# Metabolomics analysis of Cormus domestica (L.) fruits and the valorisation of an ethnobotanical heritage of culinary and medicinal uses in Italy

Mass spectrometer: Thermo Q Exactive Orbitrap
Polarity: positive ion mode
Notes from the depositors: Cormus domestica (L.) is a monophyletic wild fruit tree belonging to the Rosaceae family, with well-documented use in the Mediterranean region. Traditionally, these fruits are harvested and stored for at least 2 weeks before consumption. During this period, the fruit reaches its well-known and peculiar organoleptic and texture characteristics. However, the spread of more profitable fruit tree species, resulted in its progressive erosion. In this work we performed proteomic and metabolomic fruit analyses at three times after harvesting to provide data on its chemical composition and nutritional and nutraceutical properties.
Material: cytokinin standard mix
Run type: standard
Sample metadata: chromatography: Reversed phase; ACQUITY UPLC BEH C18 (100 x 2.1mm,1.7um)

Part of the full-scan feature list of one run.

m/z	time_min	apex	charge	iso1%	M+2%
102.9701	0.09	4.0e6	-	-	-
102.9701	0.15	4.4e6	-	-	-
102.9701	0.19	4.4e6	-	-	-
102.9701	0.27	4.0e6	-	-	-
102.9701	0.31	4.2e6	-	-	-
116.9858	0.32	4.7e6	-	-	-
150.9687	0.38	3.9e6	-	-	-
149.0024	0.39	1.8e7	1	3	-
125.0388	0.39	1.5e7	1	2	-
111.0231	0.39	1.4e7	-	-	-
121.0074	0.39	9.3e6	-	-	-
84.9595	0.39	8.5e6	-	-	-
139.0180	0.39	7.3e6	-	-	-
167.0129	0.39	4.3e6	-	-	-
93.0126	0.39	3.5e6	-	-	-
153.0336	0.39	3.5e6	-	-	-
116.9858	0.39	3.5e7	1	3	3
102.9701	0.40	3.2e7	1	1	1
134.9963	0.40	2.2e7	1	2	-
182.9022	0.40	1.2e7	-	-	-
149.0119	0.40	6.8e6	-	-	-
133.0344	0.40	3.2e6	1	12	16
84.9596	0.40	2.2e7	1	1	-
120.9807	0.40	1.6e7	-	-	-
148.9756	0.40	8.1e6	1	3	-
130.9650	0.40	7.6e6	-	-	-
125.9861	0.40	6.2e6	-	-	-
119.0188	0.40	5.7e6	1	13	14
162.9912	0.40	4.7e6	-	-	-
90.9765	0.43	3.2e6	-	-	-
185.0419	0.44	5.4e6	1	6	-
205.0681	0.45	9.1e6	1	6	-
219.0263	0.45	3.4e6	-	-	-
140.0680	0.45	3.3e6	-	-	-
203.0524	0.45	4.3e7	1	6	1
97.0283	0.45	3.0e6	-	-	-
127.0389	0.46	1.2e7	-	-	-
85.0283	0.46	4.8e6	-	-	-
102.9701	0.46	4.1e6	-	-	-
118.0861	0.47	8.3e6	1	6	-
102.1276	0.48	6.9e6	-	-	-
102.1276	0.49	3.4e7	1	7	-
194.1174	0.49	9.3e6	1	11	-
136.0616	0.49	3.7e6	-	-	-
163.9764	0.50	1.5e7	1	2	-
178.1224	0.50	8.4e6	1	11	-
236.1140	0.50	6.2e6	1	11	-
104.9633	0.50	3.2e6	-	-	-
122.0963	0.51	1.8e7	1	8	7
129.0521	0.51	1.7e7	1	4	-
118.9789	0.51	2.9e6	-	-	-
116.9858	0.53	7.6e6	1	2	-
173.0286	0.53	7.3e6	-	-	-
149.9609	0.65	3.5e6	-	-	-
102.9701	0.66	4.1e6	-	-	-
116.9858	0.68	4.7e6	-	-	-
116.9858	0.71	4.3e6	-	-	-
102.9702	0.75	3.9e6	-	-	-
102.9701	0.81	4.0e6	-	-	-
116.9858	0.84	4.4e6	1	3	-
102.9701	0.85	4.3e6	-	-	-
102.9702	0.91	4.1e6	-	-	-
102.9702	0.98	4.3e6	-	-	-
102.9702	1.04	4.1e6	-	-	-
102.9702	1.10	4.2e6	-	-	-
141.9585	1.12	4.7e6	1	3	-
102.9702	1.29	4.6e6	-	-	-
116.9858	1.30	5.0e6	-	-	-
102.9702	1.32	4.1e6	-	-	-
102.9702	1.43	4.4e6	-	-	-
102.9702	1.53	4.2e6	-	-	-
116.9858	1.73	4.8e6	-	-	-
102.9702	1.73	4.5e6	-	-	-
102.9702	1.86	4.3e6	-	-	-
102.9702	1.92	4.2e6	-	-	-
102.9702	1.94	4.6e6	-	-	-
102.9702	1.99	4.1e6	-	-	-
116.9858	2.05	4.3e6	-	-	-
102.9702	2.05	4.2e6	-	-	-
102.9702	2.08	4.6e6	-	-	-
102.9702	2.16	4.4e6	-	-	-
102.9702	2.24	4.2e6	-	-	-
102.9702	2.28	4.2e6	-	-	-
116.9858	2.32	4.8e6	-	-	-
102.9702	2.32	3.9e6	-	-	-
145.0494	2.34	6.4e6	-	-	-
116.9858	2.41	5.4e6	-	-	-
102.1277	2.50	4.0e6	-	-	-
102.9702	2.50	3.8e6	-	-	-
116.9858	2.51	5.8e6	-	-	-
116.9858	2.54	6.1e6	-	-	-
116.9858	2.56	6.1e6	-	-	-
116.9858	2.60	6.6e6	-	-	-
116.9858	2.66	6.8e6	-	-	-
141.9585	2.70	4.1e6	1	3	-
116.9858	2.72	7.3e6	-	-	-
116.9858	2.75	7.6e6	-	-	-
116.9858	2.87	9.0e6	-	-	-
122.0963	2.87	6.1e6	1	9	-
116.9858	2.92	8.7e6	-	-	-
116.9858	2.97	8.8e6	-	-	-
122.0963	2.98	4.4e6	-	-	-
116.9858	3.02	9.7e6	-	-	-
149.0120	3.02	3.4e6	-	-	-
220.1191	3.05	1.0e9	1	10	-
136.0616	3.05	1.8e7	1	6	-
221.1164	3.05	1.6e7	1	8	-
202.1085	3.05	4.7e6	1	11	-
242.1010	3.05	3.0e7	1	11	-
461.2129	3.05	6.2e6	1	18	-
118.0862	3.05	5.1e6	-	-	-
258.0750	3.05	4.4e6	1	13	7
116.9858	3.06	8.9e6	-	-	-
141.9585	3.07	4.0e6	-	-	-
134.9963	3.08	4.6e6	-	-	-
116.9858	3.17	1.0e7	-	-	-
102.9702	3.23	2.9e6	-	-	-
145.0495	3.24	5.2e6	-	-	-
141.9585	3.27	3.4e6	-	-	-
134.9964	3.32	5.0e6	1	3	-
141.9585	3.36	2.9e6	-	-	-
145.0495	3.40	4.9e6	-	-	-
116.9859	3.41	1.1e7	-	-	-
130.1590	3.46	1.6e7	-	-	-
141.9585	3.52	3.2e6	-	-	-
145.0494	3.53	4.9e6	-	-	-
134.9964	3.53	5.4e6	-	-	-
116.9858	3.60	1.3e7	-	-	-
130.1590	3.64	1.9e7	-	-	-
145.0495	3.64	4.6e6	-	-	-
116.9858	3.68	1.3e7	-	-	-
134.9964	3.72	5.3e6	1	3	-
130.1590	3.83	2.1e7	-	-	-
145.0494	3.84	4.5e6	-	-	-
141.9585	3.86	3.2e6	-	-	-
130.1590	3.88	2.6e7	-	-	-
116.9859	3.88	1.4e7	-	-	-
134.9964	3.88	5.5e6	-	-	-
116.9858	3.93	1.5e7	-	-	-
217.0851	3.93	1.3e7	1	9	-
134.9963	3.93	5.8e6	-	-	-
254.0437	3.93	3.9e6	1	14	8
216.0879	3.93	7.6e8	1	11	-
238.0698	3.93	1.5e7	1	11	-
81.0334	3.93	1.0e7	1	6	-
148.0616	3.93	7.1e6	1	7	-
125.0388	3.93	4.2e6	-	-	-
145.0494	3.94	5.0e6	-	-	-
196.0028	3.94	3.6e6	-	-	-
134.9963	3.96	5.7e6	1	3	-
116.9858	4.00	1.5e7	-	-	-
134.9964	4.06	5.5e6	-	-	-
145.0495	4.06	4.5e6	-	-	-
140.0681	4.08	3.2e6	1	6	-
374.1434	4.08	1.6e7	1	16	2
352.1616	4.09	2.9e8	1	15	2
116.9859	4.09	1.5e7	-	-	-
134.9963	4.09	5.4e6	-	-	-
134.9964	4.13	5.5e6	-	-	-
116.9858	4.17	1.6e7	-	-	-
116.9858	4.22	1.6e7	-	-	-
134.9964	4.22	5.6e6	-	-	-
116.9858	4.26	1.6e7	-	-	-
116.9859	4.30	1.6e7	-	-	-
134.9964	4.31	5.5e6	-	-	-
134.9964	4.35	5.5e6	-	-	-
116.9859	4.41	1.7e7	-	-	-
134.9964	4.41	5.7e6	-	-	-
116.9859	4.43	1.7e7	-	-	-
116.9859	4.46	1.7e7	-	-	-
134.9964	4.49	5.6e6	-	-	-
116.9859	4.52	1.8e7	-	-	-
145.0495	4.52	4.0e6	-	-	-
134.9964	4.57	5.6e6	-	-	-
134.9964	4.61	5.8e6	-	-	-
207.0991	4.61	5.0e6	1	12	-
209.1148	4.64	1.2e7	1	11	-
123.1168	4.64	8.3e6	1	10	-
107.0855	4.64	3.5e6	1	9	-
169.1222	4.64	2.9e6	1	11	-
116.9859	4.65	1.8e7	-	-	-
134.9964	4.65	5.7e6	-	-	-
215.1253	4.66	4.1e6	-	-	-
145.0495	4.67	4.0e6	-	-	-
116.9859	4.68	1.8e7	-	-	-
116.9858	4.80	1.9e7	-	-	-
145.0494	4.80	3.6e6	-	-	-
129.0521	4.81	7.3e6	-	-	-
145.0495	4.88	3.9e6	-	-	-
116.9858	4.92	2.0e7	-	-	-
134.9964	4.93	6.0e6	-	-	-
116.9859	4.97	2.0e7	-	-	-
210.1099	5.00	3.5e6	1	9	-
170.1174	5.00	3.0e6	1	11	-
116.9858	5.04	2.0e7	-	-	-
145.0494	5.04	3.9e6	-	-	-
241.0682	5.10	7.0e7	1	10	-
264.1441	5.10	5.5e6	-	-	-
159.0651	5.11	3.0e7	1	8	1
236.1129	5.11	2.0e7	1	9	-
257.0420	5.11	4.1e6	1	10	9
116.9858	5.14	2.1e7	-	-	-
134.9964	5.14	6.1e6	-	-	-
145.0494	5.17	3.5e6	-	-	-
116.9858	5.21	2.1e7	-	-	-
145.0494	5.27	3.4e6	-	-	-
116.9858	5.28	2.2e7	-	-	-
134.9963	5.31	5.8e6	-	-	-
145.0494	5.42	3.6e6	-	-	-
145.0494	5.48	3.7e6	-	-	-
134.9964	5.48	6.2e6	1	2	-
145.0494	5.51	3.5e6	-	-	-
145.0494	5.53	3.5e6	-	-	-
116.9858	5.54	2.3e7	-	-	-
237.1096	5.54	4.4e6	1	12	-
145.0494	5.59	3.4e6	-	-	-
145.0494	5.61	3.6e6	-	-	-
116.9858	5.62	2.3e7	-	-	-
145.0494	5.65	3.4e6	-	-	-
145.0494	5.69	3.3e6	-	-	-
229.1409	5.69	6.3e6	-	-	-
116.9858	5.75	2.5e7	-	-	-
195.0990	5.75	3.1e6	1	9	-
173.9848	5.76	2.8e6	-	-	-
134.9964	5.79	6.2e6	-	-	-
145.0494	5.81	3.3e6	-	-	-
163.1327	5.82	5.1e6	-	-	-
273.1671	5.85	4.1e6	1	14	-
185.1148	5.89	2.0e7	1	8	-
145.0494	5.90	3.4e6	-	-	-
257.1358	5.93	3.2e6	1	13	-
123.1168	5.94	1.4e7	1	9	-
107.0855	5.94	5.2e6	1	9	-
151.1116	5.94	4.2e6	1	11	-
169.1222	5.95	4.5e6	1	12	-
116.9858	5.95	2.6e7	-	-	-
223.1305	5.95	1.6e7	1	11	-
134.9964	5.96	6.0e6	-	-	-
172.2058	5.97	5.6e6	1	12	-
145.0494	5.99	3.3e6	-	-	-
242.2840	6.02	3.1e6	1	17	-
145.0494	6.02	3.1e6	-	-	-
116.9858	6.06	2.5e7	-	-	-
145.0494	6.07	3.3e6	-	-	-
116.9858	6.09	2.7e7	-	-	-
145.0494	6.10	3.1e6	-	-	-
116.9858	6.14	2.7e7	-	-	-
145.0494	6.17	2.9e6	-	-	-
116.9859	6.20	2.7e7	-	-	-
235.1304	6.20	3.0e6	1	12	-
257.1359	6.22	6.0e6	1	12	-
211.0940	6.23	5.1e6	1	10	-
217.1198	6.33	5.2e6	1	13	-
177.1272	6.33	5.1e6	1	13	-
159.1167	6.33	5.0e6	1	14	-
235.0939	6.33	3.4e6	1	12	-
191.1429	6.33	3.1e6	1	14	-
116.9858	6.36	2.8e7	-	-	-
145.0494	6.36	3.1e6	-	-	-
134.9964	6.39	6.2e6	-	-	-
145.0494	6.45	3.0e6	-	-	-
116.9858	6.49	2.8e7	-	-	-
149.0121	6.53	2.6e7	-	-	-
145.0494	6.53	3.1e6	-	-	-
149.0121	6.58	2.6e7	-	-	-
125.9861	6.60	3.0e6	-	-	-
116.9858	6.63	2.9e7	-	-	-
173.9848	6.66	3.6e6	-	-	-
299.1101	6.66	3.2e6	1	13	-
145.0494	6.69	3.0e6	-	-	-
125.9861	6.71	2.9e6	-	-	-
116.9859	6.72	3.0e7	-	-	-
141.9585	6.73	3.0e6	-	-	-
116.9858	6.77	3.0e7	-	-	-
145.0494	6.79	3.0e6	-	-	-
116.9858	6.81	3.0e7	-	-	-
367.1363	6.81	4.7e6	1	18	-
195.0990	6.81	3.6e6	1	10	-
116.9858	6.85	3.1e7	-	-	-
125.9862	6.87	3.4e6	-	-	-
134.9964	6.91	6.3e6	-	-	-
125.9861	6.93	3.4e6	-	-	-
141.9585	6.94	2.9e6	-	-	-
116.9858	6.96	3.2e7	-	-	-
125.9861	6.96	3.6e6	-	-	-
173.9848	7.01	3.6e6	-	-	-
125.9861	7.01	3.5e6	-	-	-
141.9585	7.01	2.9e6	-	-	-
87.0440	7.03	1.9e7	-	-	-
145.0494	7.03	2.9e6	-	-	-
205.1435	7.05	7.3e7	1	11	1
222.1700	7.05	1.8e7	1	10	-
125.9861	7.05	3.7e6	-	-	-
289.0958	7.05	3.2e6	1	15	-
227.1252	7.06	3.6e8	1	11	1
116.9858	7.06	3.3e7	-	-	-
87.0440	7.06	2.9e7	1	4	-
250.2012	7.06	1.3e7	1	14	-
243.0991	7.06	4.6e6	1	12	-
125.9861	7.08	3.5e6	-	-	-
125.9861	7.10	3.6e6	-	-	-
125.9861	7.15	3.7e6	-	-	-
134.9963	7.16	6.4e6	-	-	-
214.0894	7.17	3.1e6	1	9	-
244.2059	7.17	4.8e6	1	18	-
116.9858	7.21	3.3e7	-	-	-
125.9862	7.23	3.9e6	-	-	-
149.0121	7.23	3.2e7	-	-	-
225.1097	7.23	1.2e7	1	10	-
217.1434	7.24	5.4e6	1	11	-
203.1277	7.24	3.3e6	1	11	-
125.9862	7.25	3.9e6	-	-	-
241.1408	7.33	4.1e6	1	12	-
209.1146	7.33	3.0e6	1	11	-
116.9858	7.34	3.3e7	-	-	-
116.9858	7.37	3.4e7	-	-	-
125.9862	7.38	4.2e6	1	3	-
116.9858	7.39	3.3e7	-	-	-
213.1461	7.45	4.7e7	1	10	-
191.1641	7.45	6.1e6	1	12	-
141.9585	7.45	3.0e6	-	-	-
116.9858	7.47	3.5e7	-	-	-
251.1252	7.48	2.9e6	1	12	-
125.9862	7.49	4.3e6	-	-	-
116.9858	7.54	3.5e7	-	-	-
116.9858	7.58	3.6e7	-	-	-
141.9585	7.58	3.3e6	-	-	-
245.0784	7.58	1.2e7	1	13	-
149.0232	7.58	4.5e6	1	9	-
177.0545	7.58	4.3e6	1	11	-
223.0965	7.58	2.9e6	1	13	-
125.9862	7.68	4.5e6	-	-	-
116.9858	7.71	3.7e7	-	-	-
158.1539	7.73	3.5e7	1	10	-
180.1358	7.73	1.5e7	1	9	-
125.9861	7.73	4.7e6	-	-	-
183.0862	7.75	5.5e6	-	-	-
141.9585	7.78	3.5e6	-	-	-
116.9858	7.79	3.6e7	-	-	-
116.9858	7.84	3.7e7	-	-	-
116.9858	7.87	3.7e7	-	-	-
125.9861	7.87	4.8e6	-	-	-
116.9858	7.93	3.9e7	-	-	-
141.9585	7.93	3.7e6	-	-	-
262.0330	7.97	3.6e6	1	13	8
116.9858	7.97	4.0e7	-	-	-
282.2039	7.98	7.6e6	1	14	-
250.1776	7.98	6.7e6	1	12	-
228.1957	7.98	4.8e6	1	15	-
279.0932	7.99	6.1e6	1	21	-
301.0752	7.99	3.8e6	1	19	-
116.9858	8.05	3.9e7	-	-	-
248.1044	8.05	3.4e6	1	18	-
226.1224	8.05	3.0e6	-	-	-
172.1695	8.06	1.3e7	1	10	-
194.1514	8.06	3.7e6	1	10	-
116.9858	8.10	3.9e7	-	-	-
239.1252	8.10	6.6e6	1	11	-
116.9858	8.14	3.9e7	-	-	-
141.9585	8.15	4.0e6	-	-	-
125.9861	8.17	5.0e6	-	-	-
116.9858	8.17	4.2e7	-	-	-
271.1879	8.22	8.5e6	1	13	-
255.1565	8.26	8.1e6	1	13	-
141.9585	8.26	3.9e6	-	-	-
116.9858	8.27	4.0e7	-	-	-
173.9848	8.27	5.7e6	-	-	-
317.1358	8.27	4.8e6	1	17	-
118.9789	8.27	6.8e6	-	-	-
116.9858	8.30	4.1e7	-	-	-
259.0940	8.31	2.9e6	1	12	-
275.1616	8.33	4.3e6	1	18	-
116.9858	8.38	4.2e7	-	-	-
249.1825	8.40	1.8e7	1	15	-
227.2004	8.40	9.9e6	1	16	-
255.1565	8.41	7.0e6	1	12	-
125.9861	8.42	4.7e6	-	-	-
249.1460	8.46	7.7e6	1	15	-
116.9858	8.48	4.3e7	-	-	-
116.9858	8.50	4.3e7	-	-	-
253.1409	8.51	9.1e6	1	13	-
143.1066	8.51	4.2e6	1	9	-
116.9858	8.55	4.5e7	-	-	-
245.1148	8.57	8.6e6	1	15	-
341.1570	8.60	7.1e6	1	17	-
253.1409	8.65	6.7e6	1	12	-
125.9861	8.65	4.7e6	-	-	-
239.1618	8.66	4.4e7	1	13	1
111.1167	8.68	3.2e6	1	9	-
199.1691	8.69	4.1e6	-	-	-
116.9858	8.72	4.5e7	-	-	-
141.9585	8.72	3.3e6	-	-	-
214.2528	8.73	1.1e7	1	15	-
116.9858	8.77	4.4e7	-	-	-
125.9861	8.77	4.5e6	1	4	-
125.9861	8.79	4.2e6	-	-	-
200.2372	8.81	1.1e7	1	14	-
125.9861	8.81	4.4e6	-	-	-
116.9858	8.82	4.7e7	-	-	-
125.9861	8.84	4.5e6	-	-	-
